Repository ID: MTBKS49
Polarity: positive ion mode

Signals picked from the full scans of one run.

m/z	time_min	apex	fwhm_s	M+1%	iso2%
1211.253	4.55	1.9e2	3	-	-
1064.191	4.55	1.7e2	3	83	46
725.226	4.55	1.6e2	2	-	-
632.082	4.55	1.4e2	4	45	-
696.127	4.55	1.1e2	4	-	-
635.087	4.55	1.1e2	4	33	46
571.082	4.56	3.1e2	5	31	57
921.137	4.56	2.2e2	3	47	55
528.058	4.56	1.8e2	5	-	-
918.127	4.56	1.8e2	3	-	-
694.128	4.56	1.7e2	5	-	-
580.899	4.56	1.2e2	4	-	-
117.960	4.69	1.8e2	525	14	-
186.971	4.69	1.1e2	5	-	-
346.997	4.72	4.4e2	3	-	-
348.990	4.72	2.3e2	3	20	-
355.114	4.74	1.3e2	3	24	-
355.109	4.81	1.3e2	4	-	-
319.023	4.83	2.8e2	4	21	-
207.052	4.84	1.9e3	2	-	-
737.083	4.84	1.8e3	3	35	46
394.038	4.84	6.8e2	4	-	-
340.073	4.84	6.1e2	4	-	-
208.067	4.84	6.0e2	4	17	-
1077.167	4.84	5.4e2	3	46	58
225.073	4.84	5.0e2	4	13	-
438.029	4.84	4.2e2	4	23	51
353.014	4.84	3.9e2	4	16	45
231.973	4.84	3.6e2	5	-	-
397.008	4.84	3.3e2	4	-	-
396.036	4.84	3.0e2	4	-	-
735.083	4.84	3.0e2	3	43	-
341.080	4.84	2.8e2	3	-	-
175.037	4.84	2.7e2	3	14	-
363.065	4.84	2.6e2	3	-	-
395.037	4.84	2.4e2	3	-	-
339.068	4.84	2.0e2	3	-	-
379.039	4.84	1.9e2	3	-	-
703.144	4.84	1.8e2	3	-	-
741.079	4.84	1.8e2	4	41	-
1075.168	4.84	1.6e2	3	-	-
647.126	4.84	1.5e2	2	-	-
436.022	4.84	1.4e2	4	-	-
207.486	4.84	1.2e2	2	-	-
207.411	4.84	1.2e2	3	-	-
233.970	4.85	1.6e2	6	18	-
182.188	4.90	4.0e2	4	18	-
397.001	4.91	9.7e2	4	23	45
737.083	4.91	8.4e2	3	31	42
436.013	4.91	1.7e2	3	-	-
363.065	4.91	1.7e2	3	-	-
395.008	4.91	1.5e2	2	-	-
435.020	4.91	1.5e2	4	-	-
735.082	4.91	1.5e2	2	42	-
379.038	4.91	1.3e2	3	-	-
358.108	4.91	1.1e2	3	23	-
730.086	4.91	1.1e2	3	-	-
574.032	4.93	7.0e2	3	35	63
572.032	4.93	1.3e2	4	-	-
350.110	4.94	1.2e3	2	24	9
114.033	4.94	8.3e2	3	13	10
160.041	4.94	3.5e2	3	-	-
200.017	4.94	1.7e2	3	12	-
578.022	4.94	1.1e2	4	-	-
279.957	4.95	4.7e2	3	12	57
205.990	4.95	3.6e2	3	21	-
180.031	4.95	2.1e2	3	-	-
179.039	4.95	1.9e2	4	-	-
161.952	4.95	1.7e2	4	-	-
119.054	4.95	1.7e2	3	-	-
138.983	4.95	1.2e2	3	-	-
138.979	5.01	1.2e2	20	-	-
141.958	5.12	1.1e2	24	-	-
186.970	5.22	1.1e2	10	-	-
184.984	5.23	1.5e2	287	-	-
115.963	5.57	3.6e2	547	-	-
192.049	5.82	2.5e2	4	-	-
140.952	5.82	1.1e2	59	-	-
337.103	5.97	1.3e2	3	25	-
355.114	5.98	1.9e2	4	29	-
325.103	5.98	1.7e2	4	26	-
342.261	6.24	2.3e2	3	24	-
140.952	6.61	1.1e2	103	-	-
163.036	7.09	3.3e2	3	13	-
220.168	7.47	1.7e2	5	-	-
220.081	7.52	1.8e2	5	15	-
145.954	7.68	1.1e2	428	-	-
138.979	8.01	1.4e2	183	-	-
477.223	8.19	1.9e3	12	36	44
234.095	8.31	3.8e2	11	18	-
220.167	8.59	1.1e2	10	-	-
288.286	9.02	1.1e2	22	-	-
177.053	9.05	1.4e2	19	-	-
149.022	9.07	1.1e2	17	-	-
316.281	9.48	1.5e2	17	-	-
100.011	9.60	1.3e2	538	-	-
112.015	9.71	2.8e2	2	-	-
209.187	9.76	2.1e2	27	-	-
318.297	9.89	1.6e2	17	-	-
253.212	10.04	2.1e2	26	-	-
